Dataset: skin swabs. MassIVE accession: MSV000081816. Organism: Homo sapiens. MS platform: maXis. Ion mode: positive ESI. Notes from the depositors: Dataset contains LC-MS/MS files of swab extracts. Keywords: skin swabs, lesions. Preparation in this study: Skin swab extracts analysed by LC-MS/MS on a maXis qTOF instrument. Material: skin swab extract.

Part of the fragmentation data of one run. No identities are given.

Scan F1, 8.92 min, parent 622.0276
strong (>30%): 622.029
medium (5-30%): 117.017 148.978 203.170 227.930 228.119 228.921 232.924 233.176 247.989 262.152 285.332 289.966 329.959 334.941 349.965 366.132 517.889 541.033 599.741 619.411 620.419

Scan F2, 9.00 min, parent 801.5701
strong (>30%): 801.567
weak (<5%): 101.097 115.075 115.110 173.146 175.134 185.111 227.192 228.197 233.186 244.183 301.719 321.310 330.734 331.224 345.183 590.904 601.400 635.483 726.166 798.621 800.016

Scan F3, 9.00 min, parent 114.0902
strong (>30%): 114.090
medium (5-30%): 113.072

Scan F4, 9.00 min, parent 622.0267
strong (>30%): 622.031
medium (5-30%): 75.103 109.099 115.111 117.087 173.155 175.139 228.119 229.123 246.923 291.942 385.368 387.206 455.987 479.391 559.509 561.393 618.418 618.900 619.433 620.281 620.388

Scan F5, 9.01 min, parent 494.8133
strong (>30%): 85.097 151.123 155.013 171.872 174.875 190.872 226.103 228.117 228.138 246.808 270.312 308.821 318.792 319.225 336.823 465.775 471.793 480.385 487.811 489.806 492.388 493.251

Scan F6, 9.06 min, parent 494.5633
strong (>30%): 494.568
medium (5-30%): 190.906 226.799 228.119 318.791 477.472 489.805
weak (<5%): 80.921 98.979 101.070 148.003 209.074 229.799 246.811 247.802 319.812 327.296 341.820 358.081 478.446 492.548 493.048

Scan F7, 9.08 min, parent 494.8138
strong (>30%): 98.984 123.116 127.112 155.009 161.069 228.126 242.284 268.302 274.799 287.128 318.787 328.994 381.801 386.678 452.249 453.782 469.807 475.375 489.805 490.803 491.379 492.553

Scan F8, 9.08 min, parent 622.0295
strong (>30%): 115.114 117.091 233.171 622.031
medium (5-30%): 101.094 118.094 173.154 175.133 175.160 228.123 231.159 232.201 234.176 247.931 291.210 349.260 353.953 465.342 524.385 582.041 619.457 619.937

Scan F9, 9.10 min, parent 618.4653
strong (>30%): 115.111 117.090 233.173
medium (5-30%): 115.071 118.099 147.082 158.133 173.159 175.133 228.122 233.197 236.079 289.240 291.216 310.299 339.250 349.261 349.960 409.828 461.241 477.976 615.465

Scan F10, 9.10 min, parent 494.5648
strong (>30%): 494.563
medium (5-30%): 131.069 166.042 190.903 244.803 260.116 263.809 271.321 273.792 275.972 318.790 336.808 408.739 408.785 459.805 465.784 473.827 487.806 488.814 489.813 490.819 491.383

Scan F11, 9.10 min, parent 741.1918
strong (>30%): 281.052 299.062 359.032 429.089 503.112 504.107
medium (5-30%): 222.083 266.995 300.061 301.062 324.983 341.017 355.072 356.077 360.035 363.283 415.041 416.030 417.036 430.088 505.103 695.450

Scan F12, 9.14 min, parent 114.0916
strong (>30%): 114.090
medium (5-30%): 113.072 114.031
